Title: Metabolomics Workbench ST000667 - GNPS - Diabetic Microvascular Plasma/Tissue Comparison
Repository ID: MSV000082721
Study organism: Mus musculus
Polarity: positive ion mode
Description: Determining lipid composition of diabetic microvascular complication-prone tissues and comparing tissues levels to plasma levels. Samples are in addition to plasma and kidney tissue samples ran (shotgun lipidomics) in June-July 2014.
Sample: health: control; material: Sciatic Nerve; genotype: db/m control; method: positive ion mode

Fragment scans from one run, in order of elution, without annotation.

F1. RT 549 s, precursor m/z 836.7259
836.7260 (100), 819.6967 (9), 801.6906 (9), 591.4936 (15), 577.5173 (6), 575.4985 (8), 565.4772 (32), 563.4646 (55), 551.4980 (7), 549.4850 (48), 545.4571 (4), 537.4473 (3), 523.4674 (6), 521.4528 (5)

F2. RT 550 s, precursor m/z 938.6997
938.6992 (100), 921.7465 (15), 903.7477 (38), 880.6555 (11), 879.6282 (7), 879.5977 (6), 649.5302 (6), 617.5079 (5), 603.5352 (8), 602.5177 (6), 601.5146 (10), 576.5028 (6), 575.4988 (31), 195.0374 (7)

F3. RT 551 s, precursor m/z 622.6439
622.6446 (100), 604.6310 (41), 587.5612 (2), 473.3759 (1), 354.3737 (8), 286.3118 (3), 272.2966 (1), 268.2992 (25), 254.2812 (6), 252.2710 (2)

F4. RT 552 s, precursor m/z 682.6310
682.6272 (54), 665.6149 (6), 665.4537 (18), 647.5973 (100), 549.4838 (8), 411.3868 (12), 411.3687 (10), 409.3290 (15), 397.3768 (7), 383.3553 (18), 383.3095 (8), 339.2860 (20), 325.2666 (7), 311.2597 (7)

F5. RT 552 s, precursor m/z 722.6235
722.6244 (100), 617.5491 (5), 603.5289 (40), 589.5151 (6), 549.4855 (9), 451.3753 (3), 449.3582 (4), 437.3578 (2), 435.3429 (3), 425.3586 (22), 423.3442 (35), 421.3311 (20), 409.3298 (3), 407.3139 (3)

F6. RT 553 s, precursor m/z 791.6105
791.6082 (100), 689.5648 (1), 606.5517 (24), 605.5426 (2), 605.5127 (1), 520.3929 (1), 511.3918 (1), 511.3657 (2), 491.3936 (1), 339.2831 (1)

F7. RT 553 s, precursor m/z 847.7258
847.7158 (100), 830.7266 (10), 830.6949 (3), 829.7195 (8), 812.7069 (5), 765.5964 (3), 689.5596 (5), 662.6098 (26), 661.6094 (4), 576.5030 (6), 575.4999 (18), 574.4827 (6), 573.4838 (10), 549.4866 (6)

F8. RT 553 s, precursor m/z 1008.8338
1008.8327 (47), 990.8229 (100), 923.7094 (2), 592.5641 (3), 582.5340 (3), 574.5465 (3), 564.5291 (12), 548.5287 (2), 546.5230 (11), 427.3076 (3), 264.2682 (5)

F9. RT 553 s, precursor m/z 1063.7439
1063.7345 (100), 1046.8445 (10), 1046.7853 (3), 1045.9407 (2), 1005.7932 (2), 1003.6848 (3), 923.7442 (3), 869.7156 (74), 868.6952 (2), 778.5692 (2), 639.5663 (3), 310.3110 (6), 195.0356 (34), 116.9680 (2)

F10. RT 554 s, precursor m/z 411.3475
411.3456 (15), 217.0171 (100), 195.0344 (2)

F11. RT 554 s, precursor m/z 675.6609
675.6620 (21), 658.6380 (3), 640.6252 (100), 360.3509 (90)

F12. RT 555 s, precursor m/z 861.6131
861.6177 (81), 844.7025 (52), 826.6896 (15), 616.4971 (13), 590.4846 (40), 589.4789 (26), 588.4645 (46), 587.4647 (26), 576.5006 (22), 575.4938 (19), 562.4514 (14), 550.4841 (30), 549.4858 (19), 195.0356 (100)
